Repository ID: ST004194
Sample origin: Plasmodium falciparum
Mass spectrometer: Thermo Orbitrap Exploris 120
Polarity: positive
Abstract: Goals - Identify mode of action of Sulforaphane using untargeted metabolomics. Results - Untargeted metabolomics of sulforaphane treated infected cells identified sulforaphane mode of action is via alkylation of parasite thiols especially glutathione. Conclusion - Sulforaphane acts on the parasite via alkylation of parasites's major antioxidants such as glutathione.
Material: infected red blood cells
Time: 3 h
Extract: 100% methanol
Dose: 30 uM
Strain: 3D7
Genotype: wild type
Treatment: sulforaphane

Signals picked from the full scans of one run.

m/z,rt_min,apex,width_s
113.337,18.02,5.2e5,6
457.356,18.02,5.0e5,10
80.508,18.02,2.9e5,13
640.314,18.04,1.1e6,17
656.528,18.04,5.6e5,20
698.526,18.04,5.1e5,28
340.273,18.05,7.4e5,10
676.328,18.05,7.1e5,9
649.910,18.07,1.8e6,4
227.185,18.07,8.9e5,18
648.500,18.07,8.3e5,9
685.989,18.07,7.2e5,7
249.206,18.07,6.2e5,16
670.981,18.07,5.5e5,8
668.331,18.07,5.0e5,9
654.315,18.08,2.0e6,8
636.402,18.08,1.9e6,6
768.595,18.08,1.1e6,13
652.321,18.08,1.0e6,4
705.445,18.08,1.0e6,6
623.395,18.08,7.9e5,7
627.598,18.08,7.8e5,6
681.098,18.08,6.4e5,6
675.983,18.08,6.3e5,17
619.093,18.08,4.5e5,7
132.102,18.08,4.0e5,70
453.235,18.08,3.5e5,9
679.561,18.10,2.1e6,20
446.323,18.10,1.6e6,30
654.114,18.10,1.2e6,5
671.624,18.10,1.1e6,8
705.334,18.10,1.0e6,9
616.390,18.10,9.8e5,7
614.591,18.10,8.2e5,7
640.132,18.10,7.7e5,10
623.195,18.10,7.5e5,6
664.328,18.10,6.6e5,6
796.748,18.10,5.6e5,5
652.594,18.10,5.4e5,6
698.240,18.10,5.0e5,4
491.299,18.10,4.5e5,5
790.560,18.11,1.9e6,30
644.316,18.11,1.5e6,7
632.305,18.11,1.3e6,11
651.301,18.11,1.2e6,7
663.020,18.11,1.2e6,14
693.837,18.11,1.1e6,8
632.201,18.11,9.8e5,10
636.220,18.11,9.3e5,14
463.352,18.11,7.5e5,15
650.113,18.11,7.3e5,8
113.337,18.11,6.7e5,6
612.296,18.11,3.9e5,7
100.112,18.11,3.6e5,8
229.176,18.11,3.6e5,22
667.322,18.13,1.7e6,15
453.394,18.13,1.4e6,13
689.434,18.13,1.4e6,11
679.572,18.13,1.3e6,15
441.344,18.13,1.2e6,26
469.338,18.13,1.1e6,37
632.000,18.13,1.0e6,11
620.302,18.13,9.4e5,14
436.332,18.13,9.4e5,5
689.334,18.13,8.9e5,11
744.554,18.13,8.5e5,24
661.196,18.13,8.0e5,21
660.234,18.13,8.0e5,10
698.141,18.13,7.6e5,5
699.548,18.13,5.7e5,6
226.180,18.13,3.8e5,12
484.386,18.14,2.2e6,28
671.825,18.14,2.0e6,5
640.407,18.14,1.9e6,6
640.805,18.14,1.6e6,4
227.181,18.14,1.5e6,26
619.479,18.14,1.3e6,28
680.430,18.14,1.3e6,9
77.394,18.14,1.3e6,23
676.428,18.14,1.1e6,15
662.817,18.14,1.1e6,12
248.165,18.14,1.1e6,27
410.327,18.14,9.4e5,10
685.031,18.14,9.1e5,8
440.358,18.14,7.7e5,19
292.227,18.14,7.3e5,9
435.323,18.14,6.5e5,8
383.296,18.14,6.4e5,21
668.422,18.14,6.3e5,7
631.846,18.14,4.3e5,14
718.538,18.16,2.0e6,26
227.168,18.16,1.9e6,26
654.214,18.16,1.8e6,9
680.629,18.16,1.4e6,10
654.013,18.16,1.3e6,9
662.918,18.16,1.3e6,17
202.217,18.16,1.1e6,13
747.573,18.16,9.8e5,32
542.428,18.16,9.8e5,20
627.797,18.16,9.7e5,14
658.616,18.16,9.0e5,17
695.507,18.16,6.7e5,28
412.305,18.16,6.6e5,16
628.399,18.16,6.2e5,13
614.290,18.16,5.3e5,5
169.879,18.16,5.1e5,13
618.992,18.16,4.8e5,7
677.497,18.16,4.0e5,10
113.587,18.16,3.2e5,12
462.851,18.17,2.2e6,19
649.710,18.17,1.9e6,12
649.610,18.17,1.4e6,19
636.312,18.17,1.4e6,9
684.933,18.17,1.4e6,11
632.401,18.17,1.3e6,10
648.319,18.17,1.3e6,8
566.428,18.17,1.2e6,12
624.214,18.17,1.1e6,9
676.126,18.17,1.1e6,17
680.465,18.17,1.0e6,11
680.013,18.17,1.0e6,31
435.331,18.17,9.5e5,7
371.265,18.17,9.2e5,38
729.569,18.17,8.0e5,6
724.901,18.17,7.9e5,10
640.806,18.17,7.9e5,13
597.433,18.17,7.5e5,16
648.410,18.17,6.9e5,15
436.336,18.17,6.9e5,9
675.925,18.17,5.5e5,7
631.899,18.17,4.8e5,22
77.505,18.17,4.5e5,24
137.346,18.17,4.2e5,20
210.185,18.17,4.1e5,9
238.144,18.17,3.9e5,5
227.192,18.17,3.4e5,11
658.515,18.19,1.7e6,13
658.415,18.19,1.3e6,18
672.025,18.19,9.2e5,8
695.326,18.19,8.2e5,6
113.337,18.19,7.3e5,10
229.179,18.19,6.9e5,20
695.437,18.19,6.7e5,10
645.408,18.20,1.3e6,10
663.220,18.20,1.2e6,14
689.235,18.20,6.1e5,8
676.228,18.22,1.2e6,7
660.417,18.22,1.2e6,7
636.603,18.22,1.1e6,7
636.502,18.22,1.0e6,16
658.717,18.22,1.0e6,17
671.090,18.22,9.0e5,9
690.434,18.22,8.6e5,8
648.500,18.22,7.6e5,11
473.380,18.22,7.3e5,8
453.436,18.22,7.2e5,13
485.389,18.22,5.6e5,25
467.323,18.22,5.3e5,6
451.328,18.22,5.0e5,7
209.165,18.23,1.7e6,5
229.182,18.23,1.5e6,21
645.208,18.23,1.4e6,12
666.310,18.23,1.4e6,6
227.168,18.23,1.3e6,14
667.221,18.23,1.3e6,17
671.724,18.23,1.3e6,5
640.905,18.23,1.2e6,6
641.005,18.23,1.1e6,11
717.467,18.23,1.1e6,20
453.409,18.23,1.0e6,12
693.736,18.23,9.2e5,12
641.206,18.23,7.7e5,12
715.229,18.23,7.7e5,9
763.604,18.23,6.8e5,6
100.112,18.23,5.9e5,14
745.557,18.23,5.2e5,8
447.326,18.23,3.9e5,8
227.169,18.25,1.4e6,16
675.871,18.25,9.6e5,6
665.866,18.25,9.1e5,8
670.980,18.25,8.5e5,6
340.247,18.25,7.4e5,19
632.583,18.25,7.0e5,11
654.515,18.25,6.3e5,5
348.257,18.25,5.6e5,13
243.170,18.25,5.0e5,22
705.444,18.25,4.0e5,6
620.483,18.25,3.5e5,6
645.509,18.26,1.4e6,6
683.525,18.26,1.3e6,26
693.938,18.26,1.2e6,11
227.186,18.26,6.4e5,10
500.409,18.26,3.5e5,8
435.332,18.28,1.1e6,10
769.599,18.28,5.4e5,11
453.278,18.28,5.2e5,16
702.543,18.28,4.6e5,11
773.818,18.28,3.9e5,13
491.299,18.28,3.5e5,9
131.118,18.28,3.3e5,17
227.161,18.28,2.3e5,12
209.165,18.29,1.7e6,8
656.415,18.29,8.3e5,9
680.651,18.29,6.4e5,6
724.678,18.29,5.2e5,19
496.882,18.29,4.5e5,10
699.548,18.29,4.3e5,8
227.677,18.31,2.1e6,33
680.554,18.31,1.5e6,8
340.273,18.31,7.5e5,10
810.601,18.31,3.5e5,41
768.554,18.31,3.5e5,9
670.758,18.31,3.1e5,6
662.498,18.31,3.0e5,8
746.570,18.32,2.2e6,29
218.154,18.32,1.1e6,16
417.775,18.32,5.7e5,14
349.265,18.32,3.6e5,9
202.180,18.32,2.2e5,8
773.707,18.34,7.6e5,4
644.407,18.34,5.5e5,11
238.099,18.34,4.2e5,7
453.413,18.34,4.1e5,7
281.821,18.34,2.6e5,15
328.842,18.35,5.7e5,14
475.873,18.35,3.5e5,11
77.944,18.35,3.3e5,10
907.685,18.35,3.1e5,6
703.575,18.35,2.8e5,17
238.915,18.35,2.7e5,16
710.554,18.37,2.1e6,13
413.778,18.37,1.9e6,16
194.886,18.37,7.5e5,18
192.888,18.37,7.3e5,16
645.610,18.37,5.4e5,6
504.710,18.37,5.2e5,10
227.187,18.37,4.6e5,11
283.819,18.37,4.0e5,11
500.713,18.37,4.0e5,8
732.554,18.37,3.4e5,16
231.170,18.37,2.6e5,5
190.134,18.37,2.2e5,6
415.777,18.38,1.6e6,13
411.780,18.38,1.2e6,13
340.273,18.38,6.9e5,6
759.573,18.38,3.9e5,23
234.912,18.38,3.0e5,17
340.277,18.38,2.7e5,12
842.346,18.38,2.7e5,8
502.711,18.40,7.3e5,12
100.076,18.40,3.6e5,23
679.440,18.40,3.5e5,9
498.341,18.40,2.9e5,27
693.837,18.40,2.8e5,5
147.984,18.40,2.2e5,16
234.918,18.41,1.3e6,17
186.124,18.41,2.4e5,32
745.557,18.41,2.3e5,12
736.576,18.43,2.2e5,27
785.653,18.45,2.5e5,28
81.045,18.46,2.2e6,20
374.237,18.46,4.2e5,19
733.557,18.46,2.1e5,3
786.601,18.48,1.7e6,47
763.605,18.48,8.3e5,57
222.112,18.48,7.3e5,29
194.084,18.48,3.2e5,19
231.124,18.48,3.1e5,14
104.107,18.48,3.0e5,16
188.082,18.48,2.8e5,7
734.570,18.49,1.6e6,49
758.570,18.51,6.6e5,45
132.102,18.51,4.4e5,23
227.169,18.51,4.4e5,12
744.590,18.51,2.2e5,9
971.673,18.51,2.2e5,28
762.602,18.52,1.6e6,71
787.669,18.52,1.6e6,80
88.076,18.52,1.1e6,19
787.605,18.52,8.4e5,41
166.089,18.52,6.5e5,79
774.601,18.52,6.5e5,42
145.985,18.52,5.3e5,20
84.510,18.52,3.5e5,36
226.200,18.52,3.3e5,20
782.569,18.52,2.7e5,20
836.617,18.54,2.3e5,16
764.607,18.54,2.2e5,52
808.585,18.54,2.1e5,15
162.149,18.55,1.5e6,16
171.113,18.55,9.9e5,27
87.625,18.55,3.1e5,50
812.671,18.55,2.7e5,20
90.410,18.55,2.1e5,57
812.616,18.57,2.7e5,26
225.196,18.58,2.1e6,21
811.669,18.60,4.7e5,40
340.273,18.61,3.2e5,20
90.634,18.61,2.3e5,14
162.149,18.63,1.6e6,5
122.081,18.63,2.0e5,70
790.623,18.64,9.4e5,59
802.688,18.64,2.9e5,54
95.060,18.67,1.4e6,29
88.076,18.67,1.1e6,29
106.086,18.67,3.8e5,55
90.091,18.69,2.1e6,75
791.632,18.74,2.4e5,24
194.085,18.75,3.4e5,22
112.087,18.77,1.8e6,27
100.112,18.77,8.2e5,60
89.071,18.77,7.4e5,49
801.685,18.77,5.3e5,63
638.572,18.77,2.8e5,45
789.675,18.78,2.6e5,25
90.634,18.78,2.5e5,22
999.705,18.78,2.3e5,46
119.060,18.78,2.2e5,10
72.044,18.81,2.3e5,48
841.716,18.84,4.7e5,81
829.716,18.86,2.6e5,68
817.707,18.89,9.4e5,101
842.719,18.90,2.7e5,69
791.634,18.92,2.5e5,29
340.273,18.98,2.8e5,31
818.710,18.98,2.0e5,62
227.168,19.01,4.0e5,35
151.032,19.04,1.3e6,13
88.076,19.13,1.1e6,10
90.634,19.13,2.3e5,64
146.980,19.18,1.8e6,6
104.107,19.24,4.1e5,21
168.069,19.31,3.3e5,25
340.273,19.35,3.8e5,18
75.613,19.36,1.2e6,7
146.980,19.39,1.4e6,10
202.078,19.42,1.5e6,15
340.246,19.47,3.7e5,56
227.168,19.48,3.8e5,46
146.980,19.55,1.3e6,11
279.093,19.55,4.8e5,65
538.162,19.55,4.5e5,15
340.273,19.59,3.4e5,9
227.169,19.61,3.5e5,27
340.247,19.62,3.1e5,19
75.613,19.64,1.2e6,13
88.076,19.67,1.1e6,39
90.091,19.70,1.4e6,7
74.096,19.71,7.7e5,59
80.037,19.71,5.0e5,78
340.276,19.71,2.9e5,12
227.169,19.79,2.9e5,4
340.273,19.84,3.7e5,17
454.367,19.84,2.1e5,11
74.096,19.85,8.2e5,16
227.168,19.85,4.3e5,22
340.247,19.90,3.9e5,24
80.037,19.93,5.3e5,18
88.076,19.99,1.1e6,27
340.247,19.99,3.9e5,34
90.091,20.06,1.6e6,9
100.112,20.06,6.4e5,6
74.096,20.12,7.4e5,4
340.273,20.12,4.1e5,26
454.367,20.12,2.0e5,5
75.613,20.14,1.3e6,64
679.550,20.14,5.5e5,38
90.091,20.20,1.5e6,6
162.149,20.22,1.5e6,29
340.274,20.26,3.3e5,9
162.149,20.32,1.5e6,6
227.168,20.35,4.3e5,37
80.037,20.37,5.4e5,27
74.096,20.41,8.8e5,18
162.149,20.44,1.9e6,7
90.091,20.46,1.4e6,21
340.273,20.51,4.4e5,31
340.248,20.54,3.7e5,8
162.149,20.60,2.1e6,9
679.550,20.69,5.2e5,24
90.091,20.70,1.4e6,19
88.076,20.70,1.1e6,23
162.149,20.72,2.2e6,8
75.613,20.78,1.2e6,6
227.168,20.78,4.6e5,27
162.149,20.83,2.2e6,7
88.076,20.84,1.0e6,9
104.107,20.86,3.6e5,6
75.613,20.93,1.2e6,7
